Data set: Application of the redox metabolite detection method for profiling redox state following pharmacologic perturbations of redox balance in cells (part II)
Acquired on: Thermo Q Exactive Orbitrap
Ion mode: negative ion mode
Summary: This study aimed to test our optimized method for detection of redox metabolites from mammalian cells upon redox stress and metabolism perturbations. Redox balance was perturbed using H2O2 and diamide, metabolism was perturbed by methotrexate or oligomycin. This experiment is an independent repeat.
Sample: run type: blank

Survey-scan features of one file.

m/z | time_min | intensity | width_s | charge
83.014 | 12.67 | 1.6e4 | 15 | -
200.958 | 12.67 | 1.5e4 | 9 | -
313.165 | 12.67 | 1.4e4 | 13 | -
129.039 | 12.70 | 2.5e4 | 9 | -
131.072 | 12.70 | 2.1e4 | 15 | -
141.056 | 12.70 | 1.8e4 | 11 | -
114.020 | 12.70 | 1.7e4 | 9 | -
286.889 | 12.70 | 1.7e4 | 23 | -
292.906 | 12.70 | 1.6e4 | 13 | -
159.103 | 12.70 | 1.3e4 | 11 | -
250.037 | 12.70 | 1.3e4 | 7 | -
344.854 | 12.72 | 1.8e4 | 7 | -
168.013 | 12.74 | 2.1e4 | 42 | -
316.882 | 12.74 | 1.7e4 | 13 | -
127.004 | 12.74 | 1.6e4 | 18 | -
96.009 | 12.74 | 1.6e4 | 13 | -
74.025 | 12.74 | 1.4e4 | 11 | -
116.072 | 12.78 | 2.4e4 | 55 | -
322.863 | 12.78 | 2.0e4 | 11 | -
320.897 | 12.78 | 2.0e4 | 24 | -
239.923 | 12.78 | 1.9e4 | 23 | -
93.001 | 12.78 | 1.9e4 | 9 | -
125.061 | 12.78 | 1.8e4 | 26 | -
166.051 | 12.78 | 1.6e4 | 57 | -
117.056 | 12.78 | 1.6e4 | 9 | -
289.897 | 12.81 | 2.0e4 | 8 | -
207.103 | 12.81 | 1.9e4 | 13 | -
236.915 | 12.81 | 1.4e4 | 22 | -
464.992 | 12.81 | 1.4e4 | 15 | -
112.988 | 12.81 | 1.3e4 | 11 | -
135.945 | 12.85 | 2.4e4 | 46 | -
198.955 | 12.85 | 2.1e4 | 42 | -
250.153 | 12.85 | 1.9e4 | 46 | -
284.268 | 12.85 | 1.9e4 | 13 | -
265.164 | 12.85 | 1.7e4 | 13 | -
313.903 | 12.85 | 1.4e4 | 15 | -
216.935 | 12.88 | 2.7e4 | 26 | -
124.040 | 12.88 | 2.4e4 | 77 | -
201.113 | 12.88 | 2.1e4 | 18 | -
344.854 | 12.88 | 2.1e4 | 7 | -
